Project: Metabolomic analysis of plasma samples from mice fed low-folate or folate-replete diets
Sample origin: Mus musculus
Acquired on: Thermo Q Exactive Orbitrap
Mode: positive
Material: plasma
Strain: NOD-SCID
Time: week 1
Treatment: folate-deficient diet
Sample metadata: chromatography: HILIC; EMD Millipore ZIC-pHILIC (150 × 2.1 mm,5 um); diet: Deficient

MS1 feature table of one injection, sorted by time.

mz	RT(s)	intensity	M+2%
179.041	525	4.3e5	-
342.044	525	3.9e5	-
826.046	525	3.7e5	-
749.943	525	3.3e5	-
503.051	525	3.2e5	-
750.245	525	2.8e5	-
287.044	525	2.5e5	-
252.108	526	1.0e6	-
340.047	526	9.6e5	-
499.057	526	9.5e5	-
501.054	526	7.2e5	-
717.060	526	6.8e5	-
497.059	526	6.7e5	-
448.050	526	5.9e5	-
709.071	526	5.7e5	-
285.047	526	5.4e5	-
391.053	526	3.8e5	-
274.092	526	3.8e5	-
393.050	526	3.4e5	-
204.087	526	2.7e5	-
283.050	526	2.4e5	-
162.076	527	9.9e5	-
163.060	527	8.9e5	-
127.039	527	7.0e5	-
97.028	527	6.1e5	-
144.066	527	5.8e5	-
177.043	527	4.9e5	-
130.050	527	3.9e5	-
306.030	528	9.4e5	-
495.076	528	8.4e5	-
750.149	528	7.8e5	-
704.576	528	7.3e5	-
323.000	528	6.6e5	-
87.399	528	6.3e5	-
669.179	528	6.1e5	-
494.079	528	4.6e5	-
84.508	528	4.5e5	-
84.396	528	3.8e5	-
90.066	528	3.5e5	-
86.951	528	3.2e5	-
789.414	529	8.7e5	-
213.094	529	6.9e5	-
84.044	529	6.5e5	-
383.116	529	6.0e5	-
883.875	529	4.9e5	-
168.069	529	4.5e5	-
170.096	529	3.4e5	-
602.190	531	7.2e5	-
308.114	531	6.8e5	-
826.102	531	5.5e5	-
235.080	531	3.7e5	-
811.664	531	3.3e5	-
781.763	532	1.1e6	-
95.060	532	1.1e6	-
83.060	532	8.0e5	-
217.999	532	6.0e5	-
834.937	533	9.2e5	-
259.025	533	7.7e5	-
445.163	534	7.9e5	-
361.087	534	6.8e5	-
98.984	534	5.1e5	-
86.096	534	3.9e5	-
284.106	535	1.0e6	-
751.394	535	7.4e5	-
367.164	535	6.4e5	-
187.070	536	8.0e5	-
710.830	536	7.1e5	-
781.556	536	6.9e5	-
447.162	536	5.9e5	-
82.052	536	5.6e5	-
117.076	536	5.6e5	-
782.781	536	5.6e5	-
468.141	538	9.8e5	-
72.055	538	7.8e5	-
833.160	538	7.6e5	-
135.096	538	5.3e5	-
803.349	539	9.5e5	-
112.087	539	8.9e5	-
873.278	539	8.7e5	-
750.248	539	8.0e5	-
221.018	539	7.6e5	-
681.676	539	7.4e5	-
822.803	540	1.1e6	-
156.083	540	9.3e5	-
683.315	540	8.9e5	-
87.079	540	5.8e5	-
875.234	541	9.8e5	-
652.387	541	8.9e5	-
683.177	541	5.9e5	-
751.594	542	7.9e5	-
824.069	542	5.1e5	-
868.402	543	8.8e5	-
781.813	543	8.1e5	-
318.129	543	7.1e5	-
782.729	543	6.7e5	-
759.210	544	7.5e5	-
772.583	544	3.9e5	-
252.078	546	9.0e5	-
683.088	546	4.9e5	-
457.171	546	2.9e5	-
781.762	547	8.4e5	-
710.923	547	7.8e5	-
602.189	547	7.4e5	-
751.545	547	6.4e5	-
968.694	547	6.2e5	-
822.908	547	5.4e5	-
653.607	547	5.1e5	-
194.118	547	3.8e5	-
487.089	547	3.7e5	-
186.106	548	8.6e5	-
235.080	548	6.8e5	-
383.115	548	6.4e5	-
652.300	548	5.5e5	-
715.618	548	4.5e5	-
221.063	548	4.0e5	-
236.073	548	3.7e5	-
212.106	548	3.6e5	-
90.066	548	2.7e5	-
750.392	549	8.8e5	-
836.608	549	6.6e5	-
469.079	549	6.4e5	-
219.026	549	5.9e5	-
84.284	549	5.7e5	-
323.000	549	5.4e5	-
494.079	549	3.9e5	-
790.621	549	3.8e5	-
145.050	549	3.1e5	-
750.297	550	1.1e6	-
681.950	550	7.4e5	-
681.901	550	6.6e5	-
495.075	550	6.3e5	-
716.421	550	5.2e5	-
104.071	550	4.9e5	-
85.028	550	3.5e5	-
873.825	550	3.5e5	-
749.391	550	3.4e5	-
683.223	551	6.0e5	-
293.705	551	4.6e5	-
249.144	551	4.3e5	-
302.134	551	3.4e5	-
84.396	551	2.5e5	-
787.761	553	8.1e5	-
750.536	553	5.7e5	-
323.094	553	4.0e5	-
825.954	553	3.9e5	-
704.576	554	7.6e5	-
714.232	554	4.8e5	-
744.776	555	1.1e6	-
357.107	555	7.4e5	-
286.151	555	6.3e5	-
331.111	555	5.4e5	-
822.854	556	9.3e5	-
968.473	556	7.6e5	-
868.569	556	7.2e5	-
710.784	556	5.7e5	-
130.086	556	4.3e5	-
144.066	556	4.0e5	-
804.548	556	3.9e5	-
132.102	557	9.4e5	-
101.060	557	9.0e5	-
780.549	557	9.0e5	-
114.091	557	8.4e5	-
710.739	557	8.1e5	-
170.096	557	4.1e5	-
653.521	558	1.1e6	-
191.040	558	7.5e5	-
681.812	558	6.8e5	-
147.068	558	6.7e5	-
110.027	559	8.9e5	-
708.278	559	6.3e5	-
358.164	561	7.7e5	-
749.893	561	6.4e5	-
873.132	561	4.7e5	-
868.510	561	4.1e5	-
813.681	561	3.3e5	-
311.123	562	1.0e6	-
715.710	562	6.9e5	-
826.432	562	6.6e5	-
970.587	562	6.3e5	-
681.857	562	6.3e5	-
781.711	562	6.1e5	-
716.376	562	5.7e5	-
177.123	562	5.1e5	-
225.054	562	4.3e5	-
187.126	562	4.1e5	-
782.013	563	7.8e5	-
293.145	563	7.3e5	-
744.441	563	6.6e5	-
173.092	563	5.7e5	-
826.167	563	3.9e5	-
279.159	563	3.1e5	-
130.089	564	1.1e6	-
147.124	564	9.0e5	-
750.345	564	8.5e5	-
522.121	564	6.9e5	-
714.471	564	5.9e5	-
676.086	564	4.4e5	-
968.361	564	3.3e5	-
750.043	565	7.3e5	-
715.948	565	3.6e5	-
127.021	565	3.1e5	-
108.011	566	7.9e5	-
873.730	566	6.3e5	-
744.726	566	6.1e5	-
161.128	566	3.9e5	-
750.393	568	8.0e5	-
360.150	568	5.2e5	-
750.200	568	3.6e5	-
679.836	568	2.8e5	-
84.396	568	2.1e5	-
167.048	569	7.0e5	-
626.080	569	5.2e5	-
826.267	569	4.7e5	-
743.590	569	4.1e5	-
968.473	569	3.9e5	-
376.051	569	3.2e5	-
420.319	569	2.9e5	-
90.066	569	2.5e5	-
126.103	570	9.1e5	-
501.066	570	6.5e5	-
781.612	570	4.4e5	-
126.027	570	4.1e5	-
116.034	570	3.0e5	-
523.048	571	8.9e5	-
87.055	571	7.9e5	-
715.759	571	4.6e5	-
750.104	571	3.8e5	-
968.694	571	3.7e5	-
822.746	571	2.8e5	-
648.060	571	2.4e5	-
338.155	571	2.1e5	-
157.074	571	2.1e5	-
365.105	572	8.1e5	-
781.863	572	5.4e5	-
214.099	572	4.7e5	-
716.420	572	3.8e5	-
273.018	572	3.8e5	-
131.107	572	3.1e5	-
152.047	572	3.0e5	-
716.330	572	2.6e5	-
715.519	572	2.4e5	-
873.277	572	2.3e5	-
398.033	573	8.1e5	-
822.799	573	4.9e5	-
219.134	573	3.9e5	-
787.812	573	2.6e5	-
711.060	573	2.2e5	-
750.536	575	5.5e5	-
710.785	575	4.9e5	-
681.948	575	3.7e5	-
653.781	575	3.3e5	-
420.014	575	2.7e5	-
155.043	576	8.0e5	-
652.386	576	3.9e5	-
295.096	576	2.9e5	-
715.857	576	2.8e5	-
653.606	576	2.7e5	-
288.119	576	2.2e5	-
100.076	576	2.0e5	-
484.107	576	1.7e5	-
618.181	576	1.7e5	-
169.986	577	9.7e5	-
104.071	577	7.0e5	-
242.125	577	3.1e5	-
148.060	577	2.9e5	-
316.982	577	2.2e5	-
307.026	577	1.7e5	-
653.692	578	3.2e5	-
226.116	578	2.8e5	-
751.443	579	4.2e5	-
782.012	579	4.2e5	-
968.806	579	3.3e5	-
744.916	580	3.0e5	-
788.010	580	2.9e5	-
190.071	580	2.7e5	-
290.087	580	1.9e5	-
168.044	582	2.8e5	-
683.174	582	2.0e5	-
203.053	583	6.3e5	-
607.610	583	6.1e5	-
910.408	583	4.8e5	-
710.876	583	4.5e5	-
829.327	583	3.8e5	-
970.476	583	3.6e5	-
123.964	583	2.0e5	-
652.256	584	3.1e5	-
241.080	584	2.6e5	-
790.890	584	2.5e5	-
99.879	584	1.5e5	-
683.270	585	5.3e5	-
781.712	585	4.2e5	-
651.594	585	2.8e5	-
900.922	585	2.5e5	-
329.005	585	2.0e5	-
445.164	585	1.9e5	-
245.161	586	7.0e5	-
780.550	586	5.3e5	-
744.823	586	4.7e5	-
652.301	586	4.4e5	-
213.094	586	3.0e5	-
607.944	586	2.7e5	-
826.109	586	2.0e5	-
606.942	587	1.1e6	-
88.039	587	8.7e5	-
175.071	587	7.5e5	-
652.388	587	4.2e5	-
909.907	587	3.9e5	-
746.798	587	3.7e5	-
79.043	587	2.8e5	-
423.183	587	2.0e5	-
329.149	589	9.8e5	-
288.075	589	8.5e5	-
238.045	589	5.5e5	-
212.085	589	4.2e5	-
84.285	589	3.8e5	-
150.014	589	3.3e5	-
101.035	589	3.2e5	-
215.094	589	2.7e5	-
310.056	589	2.2e5	-
327.008	589	2.2e5	-
212.014	589	2.0e5	-
744.916	590	3.5e5	-
212.106	590	3.4e5	-
750.345	591	7.3e5	-
683.314	591	5.4e5	-
751.444	591	4.3e5	-
194.085	591	3.7e5	-
708.228	591	3.4e5	-
790.620	591	3.1e5	-
787.712	591	3.0e5	-
681.223	591	2.3e5	-
714.281	592	6.1e5	-
782.012	592	4.9e5	-
192.168	592	2.8e5	-
716.515	592	2.4e5	-
710.921	593	5.3e5	-
822.961	593	4.2e5	-
968.584	593	4.2e5	-
883.698	593	3.3e5	-
829.436	593	2.8e5	-
164.092	593	2.2e5	-
744.535	595	7.5e5	-
89.055	595	6.5e5	-
750.154	595	4.6e5	-
751.496	595	4.4e5	-
750.197	595	4.4e5	-
409.172	595	4.2e5	-
708.324	595	4.0e5	-
822.750	595	3.8e5	-
166.098	595	3.6e5	-
781.613	595	3.2e5	-
873.425	595	2.7e5	-
153.064	595	2.4e5	-
781.158	595	2.1e5	-
387.190	596	8.5e5	-
744.680	596	8.1e5	-
107.065	596	6.5e5	-
791.270	596	5.8e5	-
149.057	596	4.2e5	-
158.093	596	4.0e5	-
715.663	596	3.7e5	-
153.071	596	3.5e5	-
715.469	596	3.4e5	-
199.082	596	2.8e5	-
351.198	597	9.7e5	-
130.098	597	9.5e5	-
160.074	597	9.4e5	-
200.103	597	9.0e5	-
751.546	597	5.1e5	-
781.962	597	4.0e5	-
750.394	597	3.8e5	-
142.050	597	3.7e5	-
715.711	597	3.5e5	-
750.440	597	3.4e5	-
395.162	597	3.1e5	-
158.154	597	2.8e5	-
206.055	597	2.6e5	-
192.024	597	2.6e5	-
125.000	597	2.3e5	-
254.080	597	2.1e5	-
744.631	598	9.0e5	-
746.975	598	5.3e5	-
744.490	598	4.6e5	-
168.069	598	3.6e5	-
804.551	598	3.6e5	-
873.627	598	3.1e5	-
711.010	598	3.1e5	-
875.348	598	2.5e5	-
332.193	598	2.4e5	-
216.057	598	2.3e5	-
803.467	598	2.3e5	-
103.955	599	4.4e5	-
181.058	599	3.7e5	-
433.331	599	3.3e5	-
792.274	599	2.9e5	-
829.120	599	2.7e5	-
86.060	599	2.5e5	-
683.178	600	5.7e5	-
246.145	600	5.0e5	-
716.148	600	4.1e5	-
